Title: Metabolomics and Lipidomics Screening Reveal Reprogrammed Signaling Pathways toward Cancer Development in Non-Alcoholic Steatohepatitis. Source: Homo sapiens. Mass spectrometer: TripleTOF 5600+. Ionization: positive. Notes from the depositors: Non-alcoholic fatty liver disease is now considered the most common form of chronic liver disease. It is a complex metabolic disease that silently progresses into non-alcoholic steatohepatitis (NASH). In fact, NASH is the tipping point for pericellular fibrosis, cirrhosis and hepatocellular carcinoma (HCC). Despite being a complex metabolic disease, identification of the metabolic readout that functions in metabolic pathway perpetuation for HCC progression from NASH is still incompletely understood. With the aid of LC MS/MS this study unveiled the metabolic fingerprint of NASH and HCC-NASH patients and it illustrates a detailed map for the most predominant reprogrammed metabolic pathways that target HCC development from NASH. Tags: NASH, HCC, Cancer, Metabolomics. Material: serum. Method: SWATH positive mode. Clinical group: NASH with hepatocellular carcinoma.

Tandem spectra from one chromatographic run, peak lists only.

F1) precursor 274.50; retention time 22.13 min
mz, int
55.054, 46
57.070, 112
67.053, 113
69.069, 59
71.085, 71
81.070, 131
83.085, 56
93.069, 42
95.085, 144
97.102, 48
107.083, 43
109.101, 62
121.101, 66
123.117, 54
135.116, 82
137.134, 46
149.024, 1000
150.026, 111
158.155, 135
205.088, 63
245.226, 41
247.240, 57
251.203, 83
256.302, 44
263.240, 77
265.256, 56
270.281, 715
271.283, 196

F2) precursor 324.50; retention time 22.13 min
mz, int
69.070, 136
81.070, 167
95.085, 206
97.101, 143
121.101, 232
123.117, 152
133.102, 148
135.117, 177
139.110, 201
185.120, 365
239.241, 145
241.184, 291
263.239, 142
270.279, 296
279.238, 134
281.250, 140
283.236, 132
297.282, 303
301.142, 146
301.291, 281
307.254, 143
308.298, 165
312.363, 1000
313.275, 340
313.368, 169
315.252, 277
319.299, 702
320.304, 152

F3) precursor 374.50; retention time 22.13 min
mz, int
57.069, 125
69.069, 205
81.068, 201
83.084, 191
95.084, 218
97.099, 186
109.099, 156
121.099, 187
123.114, 130
133.099, 169
135.116, 192
147.116, 126
149.022, 373
212.200, 127
228.195, 127
265.251, 240
301.287, 280
319.297, 869
320.302, 248
336.325, 760
337.316, 589
338.325, 151
339.287, 251
354.335, 1000
355.336, 367
357.287, 226
363.309, 287
372.347, 333

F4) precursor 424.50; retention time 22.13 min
mz, int
133.098, 74
149.022, 85
171.137, 1000
172.140, 126
195.123, 76
375.320, 68
385.309, 94
387.325, 251
388.323, 65
389.340, 130
391.338, 80
393.316, 92
399.324, 77
401.336, 147
403.353, 265
404.349, 110
405.347, 242
406.336, 86
407.320, 89
411.325, 311
412.324, 80
413.336, 180
415.347, 92
417.336, 160
418.338, 64
419.320, 155
420.330, 137
421.335, 160

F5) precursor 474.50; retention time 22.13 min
mz, int
205.158, 284
223.168, 989
239.148, 271
279.231, 363
283.173, 281
403.352, 286
405.368, 239
411.325, 387
413.341, 349
415.353, 273
417.353, 254
419.345, 233
429.337, 480
431.355, 509
433.364, 324
439.357, 277
441.371, 252
447.346, 1000
448.350, 360
449.361, 358
455.351, 229
457.363, 444
459.378, 324
463.352, 288
464.371, 316
465.370, 547
467.377, 304
469.328, 561

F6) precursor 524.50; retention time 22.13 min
mz, int
223.168, 106
279.232, 143
281.248, 103
375.360, 103
391.358, 209
457.393, 136
465.374, 310
467.388, 257
468.393, 111
475.382, 160
483.385, 194
485.399, 327
486.402, 136
493.390, 119
501.394, 1000
502.399, 415
503.407, 752
504.413, 405
505.331, 136
505.420, 157
513.356, 120
515.373, 221
517.391, 263
518.391, 128
519.404, 389
520.408, 165
521.419, 800
522.424, 503

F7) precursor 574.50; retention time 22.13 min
mz, int
239.165, 90
279.232, 336
281.246, 117
503.411, 186
519.407, 98
521.419, 435
522.424, 177
537.414, 105
539.432, 160
541.452, 87
547.437, 102
550.629, 401
551.372, 193
551.633, 200
553.387, 322
554.389, 137
555.352, 155
557.361, 557
558.364, 245
559.377, 464
559.465, 204
560.383, 186
560.474, 139
561.409, 1000
562.415, 395
563.422, 255
564.419, 92
565.444, 89

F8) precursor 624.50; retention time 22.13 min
mz, int
355.068, 253
575.470, 455
589.443, 264
591.463, 363
593.473, 254
601.392, 455
601.491, 375
603.404, 599
603.522, 319
604.407, 385
605.415, 914
606.423, 382
607.446, 616
608.447, 338
609.456, 1000
610.184, 385
610.458, 385
611.452, 445
612.452, 260
613.440, 571
614.445, 321
615.449, 878
616.458, 406
617.457, 810
618.457, 373
619.477, 721
620.477, 391
621.452, 529

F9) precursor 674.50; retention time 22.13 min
mz, int
184.072, 87
381.146, 79
495.265, 198
496.266, 84
551.322, 217
607.388, 249
608.389, 135
650.443, 333
651.452, 710
652.453, 315
653.453, 199
654.431, 72
655.413, 246
656.421, 93
657.428, 260
658.464, 172
659.422, 266
660.436, 81
661.409, 359
662.409, 119
663.446, 1000
664.455, 475
665.452, 480
666.449, 134
667.403, 169
669.412, 239
671.414, 138
672.523, 326

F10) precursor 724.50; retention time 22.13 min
mz, int
184.072, 1000
307.262, 195
701.417, 345
702.410, 228
702.529, 108
703.392, 108
703.455, 196
703.570, 461
704.559, 183
705.468, 196
705.555, 158
706.497, 160
707.478, 212
708.495, 109
709.435, 110
710.457, 126
711.436, 120
713.453, 213
715.459, 244
716.454, 119
716.535, 245
717.522, 345
718.468, 135
718.560, 131
719.478, 143
719.555, 143
721.496, 393
722.508, 251

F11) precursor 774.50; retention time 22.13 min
mz, int
184.075, 1000
307.265, 485
708.474, 162
709.480, 146
751.555, 290
752.502, 153
752.569, 205
754.526, 159
755.546, 217
756.553, 980
757.551, 866
758.225, 187
758.544, 542
759.472, 969
760.470, 163
760.576, 526
761.556, 696
762.580, 229
764.547, 235
765.538, 631
766.560, 158
766.686, 160
767.548, 780
768.541, 548
769.555, 476
770.533, 271
771.533, 200
772.561, 469

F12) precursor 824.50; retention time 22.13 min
mz, int
157.122, 292
184.073, 358
215.164, 121
307.264, 191
575.500, 155
801.590, 210
803.495, 686
804.507, 587
805.549, 500
806.567, 1000
807.575, 537
808.574, 271
809.544, 326
810.547, 114
811.554, 102
812.544, 111
813.513, 115
813.594, 329
814.579, 211
815.555, 273
816.562, 180
817.555, 275
818.515, 257
818.617, 113
819.523, 174
820.530, 285
821.528, 212
822.552, 135

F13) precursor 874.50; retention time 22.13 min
mz, int
307.259, 115
575.503, 155
576.503, 60
599.496, 80
601.510, 156
602.523, 55
603.532, 214
604.531, 85
627.535, 60
851.256, 70
851.551, 1000
852.254, 63
852.553, 495
853.544, 347
854.554, 191
855.561, 78
856.567, 105
857.519, 141
859.529, 59
861.553, 108
863.572, 90
865.596, 70
866.567, 95
868.539, 94
869.550, 118
870.612, 580
871.609, 433
872.603, 140

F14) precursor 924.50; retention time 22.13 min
mz, int
298.993, 203
307.262, 165
485.299, 174
487.335, 251
627.531, 473
628.535, 272
629.549, 175
887.559, 241
901.517, 949
902.521, 550
903.523, 387
904.535, 265
907.532, 194
909.543, 489
910.582, 417
911.441, 272
911.519, 222
911.616, 227
912.458, 200
912.561, 328
913.458, 177
913.558, 223
913.629, 189
914.639, 989
915.629, 1000
916.641, 278
920.568, 179
924.508, 263

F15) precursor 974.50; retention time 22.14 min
mz, int
507.282, 425
523.258, 430
525.279, 328
527.276, 442
533.375, 280
541.384, 302
545.239, 325
951.542, 416
951.602, 318
952.601, 400
953.624, 636
954.643, 360
955.523, 317
955.630, 361
956.648, 374
957.612, 931
958.684, 1000
959.666, 848
961.678, 334
962.600, 292
963.475, 823
963.622, 306
964.487, 347
965.470, 292
965.556, 321
968.554, 361
968.639, 461
970.328, 348

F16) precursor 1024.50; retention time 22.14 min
mz, int
521.421, 453
531.338, 471
539.431, 414
557.369, 548
559.379, 404
561.216, 516
561.415, 565
577.386, 972
578.387, 787
579.356, 428
581.340, 492
597.334, 501
599.370, 989
1001.661, 755
1002.596, 649
1003.569, 560
1005.670, 517
1007.561, 561
1008.559, 391
1009.588, 671
1010.595, 776
1012.602, 392
1013.609, 1000
1015.639, 828
1018.657, 825
1019.544, 414
1019.644, 522
1022.758, 589

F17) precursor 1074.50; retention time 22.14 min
mz, int
521.422, 604
539.435, 489
543.251, 392
545.244, 462
557.373, 440
559.388, 369
561.408, 1000
577.380, 754
578.377, 594
599.363, 634
653.318, 475
1051.663, 527
1053.695, 390
1054.661, 741
1056.629, 430
1059.592, 411
1060.716, 389
1061.683, 604
1063.679, 900
1064.684, 549
1065.687, 550
1066.687, 649
1067.667, 829
1068.654, 627
1069.662, 666
1071.616, 629
1071.776, 352
1072.796, 391

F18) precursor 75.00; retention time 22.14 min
mz, int
50.013, 23
51.022, 38
52.028, 65
53.002, 209
53.039, 167
54.034, 24
55.056, 68
57.033, 35
58.028, 71
59.050, 1000
60.045, 381
60.080, 26
61.029, 115
63.021, 21
63.997, 21
65.039, 80
67.056, 67
69.045, 240
70.065, 130
72.043, 22
72.082, 28
73.065, 33

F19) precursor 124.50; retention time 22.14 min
mz, int
55.055, 202
58.065, 328
59.048, 927
65.038, 694
67.054, 216
73.064, 653
77.038, 452
78.040, 131
79.052, 284
80.050, 146
91.055, 212
93.056, 302
94.063, 159
100.074, 163
103.052, 149
106.066, 146
107.071, 442
108.079, 351
109.009, 608
114.089, 168
115.058, 152
117.069, 269
118.087, 1000
119.086, 166
120.082, 292
121.030, 412
121.088, 233
122.096, 647

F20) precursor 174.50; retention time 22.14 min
mz, int
55.054, 84
57.069, 109
67.053, 76
69.069, 63
73.063, 56
77.037, 73
79.052, 82
81.068, 70
91.053, 90
93.066, 112
95.085, 92
102.091, 122
105.069, 48
107.082, 96
121.099, 59
130.066, 46
135.101, 89
149.023, 241
153.063, 58
157.091, 50
158.101, 105
158.154, 1000
159.157, 107
163.039, 70
163.124, 49
169.083, 51
170.097, 73
172.108, 57

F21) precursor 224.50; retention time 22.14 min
mz, int
55.053, 218
67.053, 385
69.069, 160
79.054, 410
81.069, 390
91.053, 340
93.069, 912
95.085, 334
105.069, 173
107.084, 597
109.100, 221
121.101, 454
123.116, 203
131.084, 279
133.100, 333
135.081, 507
135.118, 220
137.098, 153
145.101, 320
149.024, 684
149.097, 391
163.149, 855
167.109, 265
187.149, 315
189.163, 200
205.159, 1000
206.162, 198
207.173, 277

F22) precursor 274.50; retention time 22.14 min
mz, int
55.054, 41
57.069, 88
67.054, 101
69.069, 59
71.085, 58
81.070, 132
83.085, 40
93.069, 42
95.085, 116
97.101, 40
109.101, 57
121.101, 68
123.115, 48
133.100, 45
135.115, 75
149.023, 1000
149.132, 45
150.026, 122
158.154, 116
205.087, 62
245.227, 37
247.241, 39
251.199, 75
256.299, 63
263.237, 73
265.250, 52
270.279, 595
271.281, 164

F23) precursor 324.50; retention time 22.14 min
mz, int
57.069, 168
69.069, 185
81.068, 203
95.084, 208
97.100, 160
109.100, 219
121.098, 260
135.114, 201
139.112, 173
147.081, 161
147.115, 182
151.101, 190
185.116, 441
241.179, 275
265.252, 217
270.280, 265
279.224, 240
281.248, 164
297.275, 479
301.291, 303
304.295, 219
312.361, 1000
313.273, 365
313.367, 174
314.276, 149
315.252, 377
319.293, 735
320.304, 156

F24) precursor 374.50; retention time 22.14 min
mz, int
57.069, 145
69.070, 165
81.070, 212
83.085, 171
95.085, 254
97.101, 187
109.100, 159
121.101, 172
133.099, 204
135.115, 168
147.116, 163
149.022, 429
228.195, 192
265.251, 160
301.285, 352
319.298, 851
320.302, 240
336.324, 774
337.314, 582
338.324, 204
339.290, 195
343.259, 158
354.336, 1000
355.339, 325
357.281, 266
361.276, 173
363.301, 248
372.343, 351

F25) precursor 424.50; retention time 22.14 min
mz, int
133.093, 79
149.022, 81
171.137, 1000
172.141, 137
195.121, 100
377.335, 75
385.311, 107
387.325, 267
388.330, 73
389.340, 139
391.343, 87
393.318, 86
399.325, 93
401.338, 138
403.352, 334
404.360, 68
405.338, 302
406.339, 86
407.321, 114
411.326, 279
412.327, 136
413.340, 182
414.347, 77
415.341, 79
417.336, 192
419.322, 238
420.328, 162
421.339, 136

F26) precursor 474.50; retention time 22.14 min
mz, int
133.092, 225
163.147, 273
205.158, 301
223.168, 958
239.148, 259
279.229, 278
283.173, 281
389.339, 232
403.357, 318
411.327, 364
413.341, 332
415.354, 258
417.349, 231
429.340, 425
431.354, 454
433.367, 306
439.353, 259
441.369, 275
447.346, 1000
448.349, 284
449.361, 339
457.363, 444
459.380, 341
463.351, 273
464.372, 287
465.368, 545
467.378, 310
469.329, 522

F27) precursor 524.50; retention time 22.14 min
mz, int
279.230, 146
281.246, 103
391.355, 224
419.321, 111
457.391, 127
465.370, 317
466.374, 102
467.388, 242
475.380, 156
477.390, 106
483.384, 198
485.395, 273
486.399, 113
493.387, 126
501.391, 1000
502.396, 446
503.404, 711
504.409, 356
505.326, 198
505.417, 124
507.341, 117
515.370, 226
517.382, 291
518.391, 107
519.402, 337
520.405, 150
521.417, 737
522.420, 441

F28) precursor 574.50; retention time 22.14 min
mz, int
239.163, 103
279.230, 287
281.246, 141
391.355, 129
503.407, 254
504.413, 112
519.402, 99
521.416, 589
522.422, 272
523.432, 108
539.428, 226
547.439, 98
550.625, 462
551.368, 154
551.629, 200
553.382, 353
554.390, 153
555.353, 169
557.359, 556
558.363, 224
559.375, 481
559.466, 201
560.377, 161
560.472, 129
561.406, 1000
562.411, 367
563.419, 233
565.441, 113

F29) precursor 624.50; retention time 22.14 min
mz, int
279.233, 258
557.455, 228
573.451, 268
575.468, 475
589.446, 296
591.460, 299
593.476, 256
601.390, 412
601.487, 386
603.405, 683
603.525, 301
604.406, 271
605.414, 853
606.429, 437
607.448, 607
608.453, 274
609.455, 1000
610.183, 304
610.457, 353
613.438, 539
614.449, 322
615.449, 835
616.455, 482
617.459, 747
618.460, 339
619.478, 627
620.479, 284
621.425, 322

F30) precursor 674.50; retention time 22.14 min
mz, int
184.073, 90
495.266, 205
551.331, 193
607.393, 271
608.392, 138
650.444, 306
651.461, 615
652.459, 333
653.309, 76
653.465, 100
654.466, 91
655.428, 132
657.438, 219
658.516, 83
659.422, 216
660.441, 106
661.414, 327
662.445, 112
663.454, 1000
664.457, 480
665.455, 344
666.456, 214
667.449, 226
669.395, 158
670.428, 78
671.405, 163
672.430, 94
672.533, 238
